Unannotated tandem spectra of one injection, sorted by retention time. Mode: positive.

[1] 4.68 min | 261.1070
mass  INTENSITY
99.080  20
105.069  13
113.060  33
163.069  19
163.120  16
216.066  16
216.171  11
227.161  10
230.010  13
243.130  12
247.093  15
249.101  18
251.126  16
261.109  100

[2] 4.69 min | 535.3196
mass  INTENSITY
184.073  28
265.187  13
267.095  12
327.158  14
335.183  21
351.216  13
361.202  15
380.184  14
393.228  16
419.239  13
440.305  14
518.326  36
533.301  31
535.324  100

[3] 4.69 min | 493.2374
mass  INTENSITY
115.073  23
123.071  24
167.045  25
178.070  23
211.098  31
243.121  26
251.038  26
277.110  24
289.143  23
299.243  24
431.263  23
486.219  32
491.262  44
493.242  100

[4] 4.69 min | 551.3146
mass  INTENSITY
99.043  26
118.087  25
257.068  22
293.176  28
301.199  24
335.168  31
357.225  28
383.667  22
397.267  27
533.314  24
549.305  65
549.338  42
549.375  48
551.321  100

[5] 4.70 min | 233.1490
mass  INTENSITY
83.089  8
159.108  8
179.115  7
206.047  9
206.158  7
209.097  12
210.126  15
223.133  10
233.151  100

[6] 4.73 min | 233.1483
mass  INTENSITY
109.102  16
145.056  12
175.092  18
176.047  22
178.175  12
187.075  11
191.064  26
195.168  12
196.068  12
198.081  14
198.162  18
216.179  13
231.052  14
233.150  100

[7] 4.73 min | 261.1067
mass  INTENSITY
101.060  31
113.060  65
114.060  41
115.081  24
117.081  12
134.069  25
185.100  19
217.179  19
233.069  18
235.099  15
247.055  13
252.120  34
261.106  100

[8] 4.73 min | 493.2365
mass  INTENSITY
183.141  7
219.108  6
232.137  7
240.133  7
249.109  9
269.169  9
281.138  7
333.149  7
350.163  6
369.174  6
459.223  6
491.264  13
491.305  10
493.239  100

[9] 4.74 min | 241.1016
mass  INTENSITY
109.064  25
113.061  32
127.077  23
128.990  26
143.104  29
164.077  19
205.127  18
207.008  24
215.015  24
217.079  18
223.168  28
229.080  32
231.104  23
241.105  100

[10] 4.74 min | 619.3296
mass  INTENSITY
169.050  56
191.070  57
195.099  76
203.130  53
225.096  60
227.128  100
293.170  79
377.194  54
415.231  71
416.233  74
431.231  79
583.313  60
617.317  65
617.364  54

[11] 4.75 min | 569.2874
mass  INTENSITY
126.098  9
197.078  13
219.099  15
227.129  9
251.124  11
264.082  8
270.182  9
273.150  9
395.212  10
409.180  10
415.234  10
567.269  15
567.323  14
569.293  100

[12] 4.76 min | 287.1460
mass  INTENSITY
99.078  17
113.059  100
137.049  16
153.089  12
195.068  14
223.160  21
226.099  19
227.101  16
241.072  13
251.201  15
262.124  17
269.209  16
271.187  13
279.149  17

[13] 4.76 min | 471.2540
mass  INTENSITY
147.073  29
165.127  31
173.027  28
208.139  29
227.126  100
227.164  29
245.140  38
282.114  30
285.202  29
293.194  29
438.262  30
453.244  31
453.326  39
455.239  29

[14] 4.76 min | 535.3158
mass  INTENSITY
93.069  18
184.076  60
185.094  18
245.134  18
261.110  18
267.159  23
276.202  18
293.132  19
374.157  19
518.319  19
519.337  19
533.305  45
533.363  22
535.319  100

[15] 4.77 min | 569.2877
mass  INTENSITY
151.112  12
161.063  11
229.083  13
237.079  20
247.146  12
251.124  14
252.133  12
346.165  12
381.185  15
381.224  11
409.182  11
457.251  12
567.305  32
569.293  100

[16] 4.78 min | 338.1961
mass  INTENSITY
93.073  80
99.044  80
135.081  75
139.108  92
165.089  68
237.149  100
245.071  68
255.051  80
263.161  77
280.131  85
291.194  68
321.096  75
321.164  68
336.204  75

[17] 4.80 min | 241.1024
mass  INTENSITY
93.073  16
109.102  23
113.037  20
113.054  61
129.013  22
149.097  19
177.127  17
183.101  28
187.119  19
203.088  33
206.136  21
219.121  21
231.092  27
241.103  100

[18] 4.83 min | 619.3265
mass  INTENSITY
171.102  66
189.132  39
213.110  65
227.125  100
245.146  42
335.219  57
362.684  39
365.191  42
415.229  45
431.225  83
555.315  43
601.333  91
609.284  42
617.359  89

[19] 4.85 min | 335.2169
mass  INTENSITY
115.064  12
165.086  11
196.091  11
205.102  15
214.105  14
220.227  11
246.155  15
291.079  11
295.143  11
315.171  13
333.068  14
333.140  15
333.201  17
335.220  100

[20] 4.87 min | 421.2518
mass  INTENSITY
120.084  26
128.076  19
173.087  17
202.098  25
217.082  19
217.161  20
239.140  25
311.195  19
323.179  22
375.186  18
403.245  25
410.024  24
419.245  34
421.255  100

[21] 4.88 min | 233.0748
mass  INTENSITY
105.071  14
141.126  12
178.974  13
191.084  20
197.135  10
200.087  13
209.027  10
225.115  18
233.078  100

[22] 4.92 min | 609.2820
mass  INTENSITY
147.077  17
185.127  18
193.090  17
206.118  18
239.144  20
265.114  22
283.155  17
285.092  17
286.075  20
365.254  18
367.188  19
388.239  19
607.315  24
609.287  100

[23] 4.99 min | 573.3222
mass  INTENSITY
167.073  47
171.107  57
227.129  79
297.175  42
337.106  62
343.141  42
369.222  58
385.226  65
387.237  89
413.220  58
537.338  73
555.316  100
556.315  51
573.317  74

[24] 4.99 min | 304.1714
mass  INTENSITY
113.059  100
114.062  37
123.115  24
137.058  25
152.113  20
159.115  27
184.089  21
197.087  21
225.038  23
231.110  19
235.084  21
283.183  19
287.152  21
301.105  19

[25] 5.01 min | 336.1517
mass  INTENSITY
125.094  50
136.054  100
137.050  49
164.115  47
184.064  42
233.115  44
249.009  43
249.064  42
263.070  71
263.103  46
263.151  54
291.194  42
311.154  44
326.170  51

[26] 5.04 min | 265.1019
mass  INTENSITY
81.095  93
137.096  68
173.096  75
173.130  48
179.022  73
218.935  50
219.180  65
221.186  57
223.130  52
233.040  50
242.132  100
247.093  75
249.179  65
263.084  30

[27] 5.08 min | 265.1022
mass  INTENSITY
151.080  12
187.110  12
194.079  14
194.902  15
207.014  12
209.079  18
212.050  8
214.035  13
221.040  14
232.040  16
247.096  12
247.133  11
249.142  14
265.103  100

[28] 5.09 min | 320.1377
mass  INTENSITY
84.090  16
95.062  17
125.096  26
141.086  19
217.074  17
243.051  17
245.067  23
261.063  17
263.080  24
273.132  17
285.200  19
291.089  17
318.178  21
320.138  100

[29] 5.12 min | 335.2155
mass  INTENSITY
115.066  46
157.087  40
190.083  45
217.070  45
245.071  73
253.057  43
253.130  54
259.086  55
282.135  46
303.168  49
331.082  43
331.307  42
333.171  64
335.220  100

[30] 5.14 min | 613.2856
mass  INTENSITY
111.083  14
243.053  17
245.070  24
245.147  12
283.084  19
285.099  20
293.213  14
425.187  49
453.151  13
453.185  12
471.186  16
610.300  12
611.337  18
613.289  100

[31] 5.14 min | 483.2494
mass  INTENSITY
99.045  21
159.090  26
189.099  22
277.213  21
285.157  24
295.188  23
303.123  23
318.689  22
324.169  22
384.201  23
385.225  24
440.275  25
480.277  21
483.253  100

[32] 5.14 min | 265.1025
mass  INTENSITY
113.063  22
121.101  25
125.096  29
143.004  20
155.008  22
173.064  21
189.121  24
221.159  20
222.967  28
225.169  18
244.091  15
249.141  28
261.242  5
265.105  100

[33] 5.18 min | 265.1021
mass  INTENSITY
84.958  14
123.082  15
136.078  16
177.088  16
210.077  15
223.112  13
230.194  12
233.058  14
245.093  17
253.092  17
254.096  27
257.103  13
262.099  13
265.104  100

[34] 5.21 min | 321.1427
mass  INTENSITY
97.100  14
125.097  30
133.045  12
145.018  11
154.057  14
189.111  32
208.073  11
209.050  23
227.057  38
231.049  12
245.072  40
263.079  100
264.082  12
319.118  13

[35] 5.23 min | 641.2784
mass  INTENSITY
209.046  59
227.129  100
228.135  59
245.070  67
263.081  74
453.175  82
453.181  68
453.253  73
457.173  54
472.196  59
473.195  47
607.328  56
638.372  78
639.328  47

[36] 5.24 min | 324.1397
mass  INTENSITY
124.087  62
135.086  64
145.064  60
155.033  55
163.148  60
170.088  62
176.076  100
189.047  60
189.088  57
291.083  57
305.135  74
306.176  62
307.185  72
311.119  58

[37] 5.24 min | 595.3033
mass  INTENSITY
121.101  13
129.056  13
183.101  16
245.136  13
379.167  15
381.264  15
393.187  13
437.193  13
566.325  15
577.278  17
592.336  15
593.333  55
593.365  26
595.310  100

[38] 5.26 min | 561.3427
mass  INTENSITY
113.056  32
174.145  36
178.043  32
183.141  40
231.177  34
283.096  48
321.196  36
436.139  35
442.241  33
489.226  37
527.326  46
545.360  44
559.325  70
561.339  100

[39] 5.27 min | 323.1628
mass  INTENSITY
91.055  26
95.086  19
99.082  22
136.057  19
145.068  21
150.909  19
151.963  17
175.070  21
176.084  35
177.090  30
238.105  19
243.102  18
321.202  32
323.163  100

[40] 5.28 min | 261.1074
mass  INTENSITY
93.073  23
113.062  18
113.079  23
134.012  12
135.039  16
183.141  18
192.106  27
201.049  24
204.011  15
209.149  12
210.048  23
217.158  16
225.151  22
261.109  100

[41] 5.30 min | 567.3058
mass  INTENSITY
85.064  36
131.034  35
214.073  35
277.169  31
324.169  32
345.122  31
381.197  41
398.239  41
461.262  36
489.702  38
560.792  32
565.303  87
565.374  74
567.310  100

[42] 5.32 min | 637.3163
mass  INTENSITY
141.095  21
143.082  21
143.187  22
221.091  20
241.100  20
253.098  19
331.122  25
343.272  22
422.195  21
447.287  24
620.239  21
634.398  21
635.307  22
637.319  100

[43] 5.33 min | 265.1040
mass  INTENSITY
99.114  48
101.054  34
139.070  35
171.068  24
203.144  41
211.135  33
220.141  20
229.119  26
231.140  30
247.099  33
247.127  33
249.019  28
263.122  30
265.103  100

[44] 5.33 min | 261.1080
mass  INTENSITY
85.105  24
113.060  23
115.077  21
136.115  32
149.133  25
173.135  23
184.104  18
202.093  26
241.153  24
259.144  24
261.110  100

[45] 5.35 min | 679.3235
mass  INTENSITY
95.087  11
177.091  11
227.126  11
337.103  32
365.141  23
365.187  18
365.273  11
366.244  15
385.165  11
405.300  12
425.261  11
676.833  11
677.313  12
679.329  100

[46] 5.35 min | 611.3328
mass  INTENSITY
161.135  31
176.076  31
179.107  34
215.132  28
237.732  27
265.157  31
285.183  29
286.163  31
405.227  29
437.700  31
451.222  28
595.314  29
608.327  30
609.320  100

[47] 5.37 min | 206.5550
mass  INTENSITY
77.042  10
95.087  10
104.984  11
105.034  100
105.057  10
106.038  21
160.989  25
161.995  9
179.001  36
186.047  9
195.050  25
197.012  26
202.016  11
204.054  11

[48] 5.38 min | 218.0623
mass  INTENSITY
105.034  100
106.038  7
106.917  6
113.058  6
123.115  6
147.983  7
160.988  8
179.002  13
195.053  8
195.155  5
197.013  40
204.053  21
215.021  44
216.029  8

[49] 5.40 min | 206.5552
mass  INTENSITY
91.057  11
105.034  100
106.041  13
160.994  19
162.000  11
167.091  11
178.998  31
179.025  10
195.024  10
195.049  13
197.009  18
202.073  11
204.056  19
205.054  12

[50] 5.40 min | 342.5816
mass  INTENSITY
105.034  100
149.062  57
150.063  32
151.064  8
163.074  15
176.999  8
212.984  15
220.990  10
240.000  13
265.002  20
283.026  65
285.023  9
287.019  15
325.203  14

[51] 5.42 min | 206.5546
mass  INTENSITY
105.033  100
105.069  12
106.038  28
160.991  19
165.991  11
177.045  19
178.995  35
180.001  15
186.047  14
195.048  28
197.010  37
198.014  9
199.021  12
202.002  9

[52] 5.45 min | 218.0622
mass  INTENSITY
89.057  15
105.033  100
105.048  22
105.064  15
106.039  14
113.052  15
125.096  18
136.991  23
169.110  27
197.015  27
202.164  18
204.113  22
207.057  18
215.024  55

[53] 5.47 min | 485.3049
mass  INTENSITY
95.085  18
99.068  19
109.091  20
122.107  18
189.115  19
247.140  18
282.175  18
307.194  19
313.156  19
381.299  17
396.191  18
400.201  21
483.266  23
485.311  100

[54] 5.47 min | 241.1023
mass  INTENSITY
95.085  20
196.032  9
196.769  5
213.148  30
218.128  25
223.121  9
225.184  9
229.077  20
241.103  100

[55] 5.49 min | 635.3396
mass  INTENSITY
123.077  11
201.163  12
249.069  11
249.109  16
250.111  30
309.176  14
337.107  41
479.253  11
616.393  12
617.415  12
632.381  13
633.286  12
633.364  26
635.341  100

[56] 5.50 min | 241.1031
mass  INTENSITY
111.079  25
125.089  16
135.119  20
139.115  21
141.129  18
192.068  21
197.152  14
206.165  14
209.091  22
222.093  11
223.202  20
225.182  19
227.062  22
241.105  100

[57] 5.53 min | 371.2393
mass  INTENSITY
81.091  21
97.100  19
99.046  19
125.102  29
127.111  22
128.119  22
151.127  22
162.063  28
237.109  24
247.093  19
259.039  23
286.109  22
291.120  19
371.241  100

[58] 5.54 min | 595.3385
mass  INTENSITY
99.044  14
123.035  15
179.107  14
227.135  19
235.215  18
326.104  18
352.754  17
384.271  15
407.241  38
409.220  22
593.328  25
593.342  18
593.357  27
595.343  100

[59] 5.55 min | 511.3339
mass  INTENSITY
91.055  18
107.085  17
163.102  17
177.093  18
195.138  17
217.038  26
245.071  18
252.206  19
263.157  28
345.202  19
465.317  18
467.273  47
493.318  18
511.340  100

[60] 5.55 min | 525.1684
mass  INTENSITY
152.066  3
165.127  6
172.109  3
184.118  2
233.077  4
294.121  3
333.090  4
360.266  5
378.212  3
507.330  3
522.307  4
523.284  3
523.319  7
525.174  100

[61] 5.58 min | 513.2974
mass  INTENSITY
126.102  20
175.037  19
183.098  19
193.115  42
231.092  25
237.116  26
261.120  19
305.169  24
363.233  23
453.298  20
467.260  100
468.262  49
478.359  19
511.323  32

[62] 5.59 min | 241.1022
mass  INTENSITY
113.063  13
121.101  28
135.114  22
177.164  19
179.171  12
192.027  25
197.194  28
203.059  16
209.134  27
222.111  36
223.192  17
229.116  21
241.105  100

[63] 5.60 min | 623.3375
mass  INTENSITY
95.083  9
195.094  9
198.152  10
291.197  14
317.155  9
331.188  8
337.116  10
338.090  9
435.239  10
436.238  9
527.754  9
604.324  9
621.344  15
623.339  100

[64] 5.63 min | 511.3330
mass  INTENSITY
139.108  14
166.096  17
169.087  14
219.180  17
235.105  16
255.118  15
277.077  15
325.163  19
372.227  18
389.191  18
392.664  16
463.168  17
509.301  37
511.339  100

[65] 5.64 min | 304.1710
mass  INTENSITY
113.060  100
183.036  23
187.097  30
233.067  20
246.133  33
257.078  19
263.077  21
273.097  19
280.939  25
293.128  23
294.125  38
295.116  23
302.168  25
302.230  20

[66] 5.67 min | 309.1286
mass  INTENSITY
117.094  3
123.119  2
164.113  2
192.149  3
193.138  4
261.064  2
270.153  3
270.182  3
289.153  3
291.161  2
293.177  3
293.211  16
293.259  4
309.131  100

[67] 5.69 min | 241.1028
mass  INTENSITY
97.065  17
105.033  20
111.043  16
156.145  13
163.077  20
166.101  17
169.123  11
183.106  15
190.001  15
199.176  15
223.166  15
225.189  20
239.126  16
241.105  100

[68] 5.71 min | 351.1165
mass  INTENSITY
205.053  12
229.071  9
231.125  9
240.103  10
243.211  10
244.119  10
250.047  13
251.094  12
252.814  12
265.142  9
282.065  10
334.184  12
342.190  12
351.121  100

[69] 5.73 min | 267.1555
mass  INTENSITY
121.101  16
145.006  17
153.131  15
193.154  16
199.077  13
203.184  14
204.062  14
224.205  15
237.227  16
245.115  14
249.142  20
251.200  19
265.098  22
267.156  100

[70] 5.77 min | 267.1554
mass  INTENSITY
136.074  56
149.099  97
155.149  74
169.120  62
201.103  100
218.108  71
220.931  38
223.207  74
233.158  85
245.053  38
249.151  38
249.223  71
251.201  74
257.157  88

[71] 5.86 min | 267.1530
mass  INTENSITY
77.082  32
78.082  61
85.101  89
107.087  74
125.100  100
137.077  66
152.012  76
203.178  68
204.173  50
211.094  53
214.079  92
248.249  63
249.144  84

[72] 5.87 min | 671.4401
mass  INTENSITY
95.087  14
153.091  21
187.067  16
195.124  15
245.142  14
365.129  15
475.275  16
481.278  24
503.382  15
653.396  18
668.418  18
669.373  16
669.425  25
671.447  100

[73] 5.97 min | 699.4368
mass  INTENSITY
149.138  8
263.177  7
287.100  7
289.230  8
341.233  7
401.251  9
511.332  7
679.452  8
682.431  9
688.265  8
695.383  9
696.421  11
697.426  19
699.442  100

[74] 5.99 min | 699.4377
mass  INTENSITY
189.110  8
199.105  5
305.176  5
319.229  5
493.328  5
508.318  6
511.339  7
531.323  5
679.434  5
681.427  5
684.326  7
696.390  6
697.428  11
699.443  100

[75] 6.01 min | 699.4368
mass  INTENSITY
229.156  16
359.183  19
359.225  27
361.141  17
361.245  16
387.220  17
439.229  21
469.342  16
470.400  19
649.040  21
663.390  21
681.428  19
697.421  31
699.440  100

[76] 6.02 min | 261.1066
mass  INTENSITY
93.019  19
107.071  23
110.115  33
113.058  19
121.101  19
133.066  15
168.099  30
174.984  25
193.035  23
201.114  9
261.109  100

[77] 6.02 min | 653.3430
mass  INTENSITY
153.126  40
223.169  29
227.121  29
295.198  29
303.233  37
307.159  30
365.136  57
397.175  30
465.305  33
499.289  31
562.312  31
596.331  34
651.385  65
653.352  100

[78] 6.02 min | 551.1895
mass  INTENSITY
95.048  49
105.036  100
149.057  65
150.064  54
193.086  90
221.156  49
233.112  61
242.100  51
365.132  52
411.236  49
473.181  57
479.309  54
533.334  51
549.374  65

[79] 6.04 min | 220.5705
mass  INTENSITY
105.033  67
106.037  19
107.040  23
107.084  16
113.061  25
160.992  43
179.003  38
196.982  21
197.013  100
200.065  32
209.063  17
211.984  19
215.021  37
216.031  25

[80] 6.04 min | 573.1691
mass  INTENSITY
233.073  36
244.150  30
269.190  35
305.187  30
307.197  27
313.278  49
339.279  27
362.130  27
365.137  45
366.136  39
369.240  41
399.683  27
524.283  30
573.174  100

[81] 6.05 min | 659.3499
mass  INTENSITY
163.078  7
189.094  5
203.097  6
243.137  5
317.214  10
318.207  9
318.237  5
365.051  6
365.136  100
366.140  37
367.146  11
376.712  6
640.422  5
657.359  8

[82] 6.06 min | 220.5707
mass  INTENSITY
105.034  100
105.055  16
106.036  14
107.038  15
175.158  15
179.001  40
197.014  46
198.017  16
199.106  26
200.063  24
209.064  20
215.022  94
216.030  15
218.073  18

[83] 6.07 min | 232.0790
mass  INTENSITY
105.034  100
106.038  20
160.991  18
162.002  12
179.001  17
183.031  16
197.013  28
197.135  10
198.010  14
209.063  19
215.020  58
216.027  17
217.000  12
218.072  11

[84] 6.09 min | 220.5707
mass  INTENSITY
97.104  9
105.000  13
105.033  100
106.039  10
117.027  12
160.990  24
178.128  11
178.997  17
193.019  11
197.016  24
209.063  26
209.201  11
215.022  60
218.069  12

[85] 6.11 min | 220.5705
mass  INTENSITY
105.035  100
113.059  9
160.990  24
163.054  10
163.079  12
165.994  8
179.003  23
193.055  11
197.013  43
207.061  9
209.064  13
215.023  58
217.001  9
218.037  10

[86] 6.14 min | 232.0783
mass  INTENSITY
105.034  100
105.058  23
106.039  27
163.047  17
163.076  29
173.049  17
179.005  34
197.018  35
200.069  18
209.065  60
210.136  19
215.022  81
216.024  20
218.072  27

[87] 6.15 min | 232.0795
mass  INTENSITY
105.033  94
106.035  32
147.983  25
160.992  26
162.977  23
163.075  71
179.991  22
185.979  22
189.974  28
197.014  100
199.005  21
209.064  33
215.026  68
218.063  29

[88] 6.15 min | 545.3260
mass  INTENSITY
121.064  38
155.097  33
213.113  100
227.126  82
231.123  33
247.131  32
357.223  81
383.206  56
388.763  34
401.222  63
402.217  51
484.315  33
527.328  46
528.331  42

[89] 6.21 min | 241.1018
mass  INTENSITY
98.064  46
109.100  51
121.101  42
127.106  35
143.109  35
153.016  35
156.118  42
167.140  54
189.124  28
199.089  65
207.149  43
241.105  100

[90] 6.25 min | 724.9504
mass  INTENSITY
155.107  51
171.123  49
177.107  48
184.069  49
239.125  58
245.062  45
299.187  51
363.175  55
424.204  60
433.734  46
693.416  55
721.412  100
722.464  62
723.446  70

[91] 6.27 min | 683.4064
mass  INTENSITY
197.149  8
243.152  8
363.176  8
431.308  8
451.226  7
496.253  8
527.296  8
595.349  10
596.326  7
667.392  9
680.394  10
680.939  10
681.397  15
683.411  100

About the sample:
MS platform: maXis
Study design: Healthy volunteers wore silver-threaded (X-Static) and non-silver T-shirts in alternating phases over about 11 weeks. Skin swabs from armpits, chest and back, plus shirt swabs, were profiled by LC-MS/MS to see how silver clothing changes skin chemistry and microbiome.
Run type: blank
Method: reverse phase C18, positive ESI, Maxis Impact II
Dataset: Lululemon clothes study
Keywords: clothes, beauty
Accession: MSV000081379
